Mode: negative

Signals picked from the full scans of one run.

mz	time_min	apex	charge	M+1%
548.032	3.86	1.5e1	-	-
161.048	3.86	1.1e1	-	-
536.003	3.87	3.1e1	-	-
193.057	3.87	3.0e1	-	-
717.121	3.89	4.4e1	-	-
784.151	3.89	2.5e1	-	-
183.021	3.89	1.1e1	-	-
134.994	3.92	8.6e0	-	-
977.122	3.93	6.5e1	-	-
547.033	3.93	4.7e1	-	-
478.460	3.93	3.8e1	-	-
152.900	3.93	2.1e1	-	-
874.161	3.94	4.7e1	-	-
957.160	3.94	4.3e1	-	-
499.050	3.94	3.3e1	-	-
515.026	3.94	2.8e1	-	-
479.379	3.94	2.4e1	-	-
507.044	3.95	3.1e1	-	-
534.991	3.95	2.1e1	-	-
628.961	3.95	9.1e0	-	-
916.104	3.97	4.7e1	-	-
502.050	3.97	2.7e1	-	-
165.056	3.97	1.6e1	-	-
581.199	3.97	2.3e1	-	-
183.015	3.97	1.7e1	-	-
439.039	3.98	4.8e1	-	-
325.102	3.98	4.4e1	-	-
771.233	3.98	4.0e1	-	-
367.104	3.98	1.9e1	-	-
208.040	3.98	1.4e1	-	-
265.082	3.99	6.2e1	-	-
826.171	3.99	5.4e1	-	-
137.012	3.99	4.4e1	-	-
224.072	3.99	4.4e1	-	-
427.107	3.99	3.0e1	-	-
441.048	3.99	2.1e1	-	-
844.078	3.99	1.5e1	-	-
103.923	3.99	1.0e1	-	-
735.164	4.00	5.1e1	-	-
850.122	4.00	2.5e1	-	-
955.074	4.00	1.7e1	-	-
669.210	4.00	1.6e1	-	-
734.153	4.01	6.3e1	-	-
209.047	4.01	5.5e1	-	-
781.220	4.01	4.3e1	-	-
1077.345	4.01	4.2e1	-	-
837.384	4.01	2.2e1	-	-
720.083	4.01	2.1e1	-	-
306.074	4.01	8.1e0	-	-
769.217	4.02	3.1e1	-	-
183.019	4.02	1.7e1	-	-
102.950	4.02	1.5e1	-	-
387.199	4.03	3.3e1	-	-
697.203	4.03	2.1e1	-	-
205.128	4.03	2.7e1	-	-
390.132	4.04	4.6e1	-	-
486.009	4.04	6.3e0	-	-
195.071	4.05	4.9e1	-	-
307.095	4.05	3.6e1	-	-
468.010	4.05	2.0e1	-	-
102.954	4.06	2.2e1	-	-
206.979	4.06	1.2e1	-	-
101.944	4.08	7.0e0	-	-
976.328	4.08	6.1e0	-	-
879.337	4.08	4.9e1	-	-
178.983	4.08	1.0e1	-	-
565.064	4.08	6.1e0	-	-
117.927	4.08	5.1e0	-	-
509.042	4.09	1.0e1	-	-
563.178	4.09	7.6e0	-	-
121.031	4.10	7.1e0	-	-
173.877	4.10	7.1e0	-	-
747.262	4.11	4.5e1	-	-
206.984	4.11	1.4e1	-	-
137.010	4.12	4.2e1	-	-
100.935	4.13	6.1e0	-	-
199.101	4.14	3.1e1	-	-
581.184	4.14	1.4e1	-	-
447.053	4.14	1.4e1	-	-
748.122	4.14	1.9e1	-	-
651.276	4.14	1.3e1	-	-
931.267	4.14	8.1e0	-	-
1394.257	4.15	2.1e1	-	-
183.018	4.15	1.5e1	-	-
924.212	4.15	6.1e0	-	-
1359.372	4.16	4.6e1	1	56
657.173	4.16	3.4e1	-	-
206.978	4.16	1.3e1	-	-
828.264	4.16	9.4e0	-	-
477.064	4.17	2.9e1	-	-
112.988	4.17	7.1e0	-	-
227.030	4.18	3.2e1	-	-
223.065	4.18	2.4e1	-	-
216.092	4.18	1.6e1	-	-
205.054	4.18	1.0e1	-	-
117.936	4.18	1.0e1	-	-
271.019	4.19	4.2e1	-	-
442.119	4.19	3.2e1	-	-
1297.360	4.19	8.1e0	-	-
209.051	4.20	5.8e1	-	-
133.018	4.20	1.8e1	-	-
116.930	4.21	3.6e1	-	-
667.199	4.21	2.9e1	-	-
813.326	4.22	6.4e1	-	-
137.014	4.22	5.5e1	-	-
695.233	4.22	1.8e1	-	-
769.205	4.23	4.0e1	-	-
829.319	4.24	6.1e1	-	-
102.948	4.24	1.5e1	-	-
401.183	4.25	3.7e1	-	-
115.925	4.25	9.1e0	-	-
112.987	4.25	8.1e0	-	-
389.129	4.25	6.5e1	1	27
691.132	4.25	2.1e1	-	-
492.118	4.25	9.1e0	-	-
116.933	4.26	3.7e1	-	-
681.136	4.26	1.2e1	-	-
777.269	4.27	4.7e1	-	-
916.280	4.28	4.5e1	-	-
647.082	4.28	3.7e1	-	-
661.153	4.28	1.9e1	-	-
767.056	4.28	1.2e1	-	-
335.051	4.29	6.3e1	-	-
161.048	4.29	5.2e1	-	-
825.259	4.29	4.5e1	-	-
391.090	4.29	3.2e1	-	-
873.327	4.29	1.4e1	-	-
508.014	4.29	1.2e1	-	-
146.944	4.29	1.1e1	-	-
807.298	4.29	6.1e0	-	-
101.028	4.30	4.4e1	-	-
113.027	4.30	2.5e1	-	-
418.047	4.30	1.9e1	-	-
178.986	4.30	9.1e0	-	-
663.210	4.31	2.6e1	-	-
183.022	4.31	1.5e1	-	-
1360.387	4.32	3.3e1	-	-
657.172	4.32	2.8e1	-	-
431.206	4.32	1.8e1	-	-
756.220	4.32	6.6e0	-	-
635.105	4.33	1.1e1	-	-
134.987	4.33	8.3e0	-	-
564.100	4.34	2.5e1	-	-
481.051	4.35	8.1e0	-	-
893.317	4.35	7.1e0	-	-
577.132	4.36	9.4e0	-	-
112.988	4.36	6.3e0	-	-
137.012	4.36	4.4e1	-	-
431.104	4.36	2.9e1	-	-
103.923	4.36	1.5e1	-	-
852.155	4.37	4.2e1	-	-
826.236	4.37	1.1e1	-	-
217.860	4.37	5.1e0	-	-
761.270	4.38	1.9e1	-	-
762.256	4.38	1.1e1	-	-
101.939	4.38	5.1e0	-	-
563.146	4.39	2.6e1	-	-
173.877	4.39	1.6e1	-	-
118.996	4.40	7.1e0	-	-
747.254	4.41	1.2e1	-	-
180.901	4.41	5.1e0	-	-
162.900	4.41	7.1e0	-	-
447.062	4.42	1.0e1	-	-
893.294	4.42	9.1e0	-	-
813.330	4.43	7.1e0	-	-
777.263	4.44	4.5e1	-	-
581.187	4.45	5.2e1	-	-
359.151	4.45	3.7e1	-	-
223.067	4.45	2.2e1	-	-
306.078	4.45	1.1e1	-	-
563.143	4.49	2.7e1	-	-
193.060	4.49	1.1e1	-	-
100.938	4.50	8.7e0	-	-
530.103	4.50	4.9e0	-	-
779.268	4.51	9.1e0	-	-
550.005	4.52	1.9e1	-	-
1025.282	4.52	6.5e1	-	-
778.277	4.52	1.8e1	-	-
115.921	4.52	1.4e1	-	-
135.976	4.52	1.3e1	-	-
875.185	4.53	5.8e1	1	63
578.991	4.53	5.7e1	-	-
529.987	4.53	5.5e1	-	-
958.125	4.53	5.5e1	-	-
493.069	4.53	4.8e1	-	-
495.076	4.53	4.7e1	-	-
1486.140	4.53	4.4e1	-	-
463.051	4.53	4.1e1	-	-
383.058	4.53	4.1e1	-	-
152.901	4.53	3.5e1	-	-
154.058	4.54	5.6e1	-	-
259.017	4.54	4.7e1	-	-
285.010	4.54	3.7e1	-	-
572.997	4.54	1.8e1	-	-
1043.134	4.54	8.4e0	-	-
893.277	4.56	1.2e1	-	-
501.163	4.57	3.6e1	-	-
473.164	4.58	2.7e1	-	-
697.199	4.59	2.2e1	-	-
1055.237	4.61	3.3e1	-	-
723.208	4.61	1.9e1	-	-
665.151	4.62	6.4e1	-	-
1209.253	4.62	5.8e1	-	-
695.097	4.62	4.6e1	-	-
641.160	4.62	3.8e1	-	-
728.052	4.62	3.5e1	-	-
726.063	4.62	2.3e1	-	-
591.167	4.62	1.6e1	-	-
431.103	4.63	6.1e1	-	-
674.083	4.63	4.6e1	-	-
581.446	4.63	3.3e1	-	-
646.139	4.63	2.8e1	-	-
723.069	4.63	1.9e1	-	-
611.215	4.63	1.3e1	-	-
689.194	4.64	1.7e1	-	-
779.000	4.64	1.3e1	-	-
907.326	4.65	5.2e1	1	56
633.269	4.65	4.7e1	-	-
667.259	4.65	3.7e1	-	-
782.302	4.65	2.6e1	-	-
649.258	4.65	2.2e1	-	-
666.255	4.65	2.1e1	-	-
190.934	4.66	1.0e1	-	-
427.208	4.67	5.5e1	-	-
619.116	4.67	2.9e1	-	-
164.074	4.67	2.4e1	-	-
729.243	4.67	2.1e1	-	-
134.989	4.67	9.1e0	-	-
607.167	4.69	6.0e1	-	-
492.100	4.69	1.2e1	-	-
620.124	4.70	6.5e1	-	-
621.131	4.70	4.6e1	-	-
419.137	4.71	3.5e1	-	-
102.953	4.71	2.8e1	-	-
178.976	4.71	1.2e1	-	-
719.301	4.71	1.2e1	-	-
183.021	4.71	1.1e1	-	-
134.992	4.73	1.1e1	-	-
118.995	4.74	9.1e0	-	-
152.899	4.74	6.1e0	-	-
103.920	4.74	1.0e1	-	-
397.161	4.75	2.6e1	-	-
161.045	4.75	2.0e1	-	-
817.227	4.75	1.1e1	-	-
235.103	4.77	4.3e1	-	-
581.197	4.77	2.2e1	-	-
145.932	4.77	9.1e0	-	-
585.195	4.78	3.7e1	-	-
1027.238	4.78	1.9e1	-	-
595.206	4.79	3.4e1	-	-
555.240	4.79	2.2e1	-	-
117.934	4.79	1.1e1	-	-
115.927	4.80	1.5e1	-	-
463.156	4.81	6.4e1	-	-
907.331	4.81	2.4e1	-	-
1003.359	4.81	1.0e1	-	-
505.131	4.82	6.5e1	-	-
559.059	4.82	2.9e1	-	-
342.119	4.82	2.6e1	-	-
763.271	4.82	8.1e0	-	-
591.169	4.83	1.4e1	-	-
173.880	4.83	8.1e0	-	-
480.087	4.83	7.1e0	-	-
665.169	4.84	3.4e1	-	-
650.185	4.85	3.3e1	-	-
446.039	4.85	1.0e1	-	-
102.951	4.85	2.7e1	-	-
190.934	4.85	1.0e1	-	-
965.333	4.86	3.5e1	-	-
913.346	4.86	2.0e1	-	-
195.069	4.87	2.8e1	-	-
155.110	4.88	5.1e1	-	-
474.156	4.88	2.8e1	-	-
633.251	4.88	1.0e1	-	-
480.011	4.90	4.1e1	-	-
351.027	4.90	3.5e1	-	-
1041.202	4.90	5.9e1	1	59
1465.151	4.90	4.7e1	1	118
1058.178	4.90	4.3e1	-	-
617.059	4.90	3.4e1	-	-
151.046	4.90	2.8e1	-	-
135.051	4.90	2.1e1	-	-
1126.081	4.91	5.5e1	1	78
780.053	4.91	4.2e1	-	-
712.159	4.91	4.1e1	-	-
747.213	4.91	4.0e1	-	-
371.064	4.91	3.8e1	-	-
807.308	4.91	3.7e1	1	62
743.132	4.91	3.5e1	-	-
151.041	4.91	3.3e1	-	-
666.132	4.91	3.1e1	-	-
848.989	4.91	2.7e1	-	-
519.143	4.91	2.4e1	-	-
1464.157	4.91	2.3e1	-	-
115.924	4.91	2.3e1	-	-
442.001	4.91	1.7e1	-	-
207.034	4.92	4.5e1	-	-
833.001	4.92	3.7e1	-	-
750.072	4.92	3.7e1	-	-
203.073	4.92	2.9e1	-	-
1097.102	4.92	2.2e1	-	-
549.135	4.92	2.1e1	-	-
178.030	4.92	1.9e1	-	-
357.141	4.93	5.2e1	-	-
747.062	4.93	4.8e1	-	-
463.138	4.93	4.3e1	-	-
699.123	4.93	4.1e1	-	-
342.114	4.93	3.9e1	-	-
465.947	4.93	2.8e1	-	-
465.011	4.93	2.5e1	-	-
153.058	4.93	2.1e1	-	-
713.150	4.93	1.6e1	-	-
478.074	4.93	1.3e1	-	-
372.114	4.93	1.2e1	-	-
433.117	4.94	2.6e1	-	-
457.004	4.95	3.2e1	-	-
489.958	4.95	2.3e1	-	-
753.235	4.96	2.9e1	-	-
943.346	4.96	2.2e1	1	58
945.270	4.97	5.9e1	-	-
143.956	4.98	3.9e1	-	-
166.063	4.98	2.3e1	-	-
831.023	4.98	2.2e1	-	-
787.999	4.98	1.8e1	-	-
1072.118	4.98	1.5e1	-	-
757.040	4.98	1.4e1	-	-
798.326	4.99	5.5e1	-	-
187.944	4.99	4.9e1	-	-
737.070	4.99	4.5e1	-	-
134.022	4.99	4.3e1	-	-
231.941	4.99	3.4e1	-	-
116.008	4.99	1.5e1	-	-
751.092	4.99	1.4e1	-	-
203.934	4.99	1.2e1	-	-
873.262	4.99	1.0e1	-	-
813.332	5.00	5.2e1	-	-
420.991	5.00	5.0e1	-	-
392.993	5.00	4.2e1	-	-
695.156	5.00	3.3e1	-	-
394.004	5.00	2.5e1	-	-
774.093	5.00	1.0e1	-	-
146.943	5.00	7.9e0	-	-
349.009	5.01	2.3e1	-	-
770.037	5.01	1.9e1	-	-
754.253	5.01	1.2e1	-	-
729.242	5.03	3.2e1	-	-
693.272	5.03	3.1e1	-	-
193.058	5.04	1.0e1	-	-
777.045	5.04	8.0e0	-	-
505.138	5.05	2.5e1	-	-
469.209	5.05	1.4e1	-	-
761.285	5.06	6.2e0	-	-
146.941	5.07	1.1e1	-	-
618.110	5.07	6.0e1	1	45
753.222	5.07	3.1e1	-	-
390.132	5.07	1.3e1	-	-
728.057	5.07	1.1e1	-	-
206.981	5.09	1.9e1	-	-
811.308	5.09	9.1e0	-	-
103.924	5.10	1.3e1	-	-
477.075	5.10	1.1e1	-	-
518.141	5.10	1.0e1	-	-
119.052	5.11	2.1e1	-	-
117.931	5.11	1.0e1	-	-
572.247	5.11	7.1e0	-	-
791.280	5.12	1.6e1	-	-
729.230	5.12	1.8e1	-	-
103.920	5.12	1.1e1	-	-
118.998	5.12	8.1e0	-	-
611.119	5.13	3.0e1	-	-
657.128	5.13	2.9e1	-	-
174.888	5.13	1.0e1	-	-
409.196	5.14	6.0e1	-	-
427.194	5.14	5.8e1	-	-
619.246	5.15	5.7e1	-	-
514.118	5.15	3.0e1	-	-
701.099	5.15	1.1e1	-	-
137.012	5.16	4.8e1	-	-
761.243	5.16	1.1e1	-	-
102.951	5.17	2.8e1	-	-
206.974	5.17	1.9e1	-	-
387.153	5.18	1.7e1	-	-
535.305	5.19	2.8e1	-	-
695.145	5.19	9.4e0	-	-
217.866	5.19	6.7e0	-	-
450.098	5.20	2.0e1	-	-
724.220	5.20	1.3e1	-	-
164.051	5.20	1.1e1	-	-
134.993	5.20	1.1e1	-	-
735.201	5.20	5.1e0	-	-
533.167	5.21	4.2e1	-	-
434.061	5.21	2.6e1	-	-
146.941	5.21	1.7e1	-	-
162.985	5.21	1.6e1	-	-
497.065	5.21	1.0e1	-	-
678.147	5.22	5.1e1	-	-
102.953	5.23	2.7e1	-	-
730.057	5.23	2.2e1	-	-
112.987	5.23	1.0e1	-	-
563.154	5.23	7.1e0	-	-
